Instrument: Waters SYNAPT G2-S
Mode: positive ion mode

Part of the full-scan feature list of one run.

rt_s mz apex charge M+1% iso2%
7 400.412 7.4e2 - - -
8 675.513 1.1e3 - - -
9 575.498 8.9e2 - - -
9 299.147 7.3e2 - - -
9 339.215 7.2e2 - - -
13 393.157 9.4e2 - - -
14 383.239 9.6e2 - - -
15 185.115 1.1e3 - - -
15 427.303 1.0e3 - - -
15 327.227 1.0e3 - - -
15 381.251 1.0e3 - - -
15 349.179 7.9e2 - - -
16 565.346 1.4e3 - - -
16 101.950 9.5e2 - - -
16 431.347 8.8e2 - - -
18 365.274 1.6e3 - - -
18 145.101 8.8e2 - - -
19 427.114 2.1e3 - - -
19 343.221 1.4e3 - - -
19 302.890 1.3e3 - - -
20 307.095 7.8e3 - - -
20 399.120 4.4e3 - - -
20 219.047 3.1e3 - - -
20 383.126 1.7e3 - - -
22 199.015 5.9e4 1 11 34
22 359.054 3.9e4 1 19 35
22 332.329 9.1e3 1 18 -
22 415.209 8.1e3 1 32 -
22 230.889 7.5e3 - - -
22 244.262 6.8e3 - - -
22 334.309 4.8e3 - - -
22 256.263 4.6e3 - - -
22 119.086 4.3e3 - - -
22 392.311 3.6e3 - - -
22 156.889 3.1e3 - - -
22 272.294 3.0e3 - - -
22 304.283 2.7e3 - - -
22 118.065 2.6e3 - - -
22 121.065 2.6e3 - - -
22 389.075 2.5e3 - - -
22 369.059 2.5e3 - - -
22 348.274 2.3e3 - - -
22 186.900 2.0e3 - - -
22 220.861 1.9e3 - - -
22 546.397 1.8e3 - - -
22 163.050 1.8e3 - - -
22 678.472 1.7e3 - - -
22 324.324 1.5e3 - - -
22 363.049 1.3e3 - - -
23 321.099 1.9e6 1 16 31
23 338.340 8.8e5 1 23 -
23 343.080 5.9e5 1 17 32
23 199.052 1.9e5 1 11 32
23 321.314 8.7e4 1 24 4
23 360.322 5.6e4 1 25 4
23 288.288 2.7e4 1 19 -
23 336.324 2.2e4 1 27 -
23 422.291 2.2e4 1 31 -
23 437.190 2.0e4 1 30 -
23 184.028 1.8e4 1 21 35
23 285.122 1.5e4 1 20 -
23 319.082 1.4e4 1 18 46
23 164.083 1.3e4 1 20 -
23 310.309 1.1e4 1 23 -
23 316.319 1.1e4 1 21 -
23 317.067 1.1e4 1 17 33
23 453.165 1.0e4 1 29 -
23 163.075 1.0e4 - - -
23 406.314 1.0e4 - - -
23 282.278 1.0e4 1 17 -
23 357.058 9.6e3 - - -
23 284.293 9.3e3 1 22 -
23 327.106 9.0e3 1 19 44
23 294.049 8.3e3 1 19 38
23 438.264 8.0e3 - - -
23 165.055 7.9e3 - - -
23 319.298 7.7e3 1 27 -
23 309.083 7.6e3 - - -
23 355.060 7.5e3 - - -
23 240.231 7.2e3 - - -
23 295.104 6.5e3 - - -
23 268.263 6.4e3 - - -
23 254.247 6.4e3 - - -
23 374.300 6.1e3 1 22 -
23 181.160 5.8e3 2 40 -
23 303.088 5.7e3 - - -
23 405.049 5.7e3 - - -
23 376.316 5.6e3 1 33 -
23 335.077 5.5e3 - - -
23 373.090 5.1e3 - - -
23 407.316 5.0e3 - - -
23 312.324 4.9e3 - - -
23 358.306 4.4e3 - - -
23 151.075 4.3e3 - - -
23 339.049 4.3e3 - - -
23 216.041 4.1e3 - - -
23 198.185 3.6e3 - - -
23 149.060 3.5e3 - - -
23 169.005 3.5e3 - - -
23 267.112 3.4e3 - - -
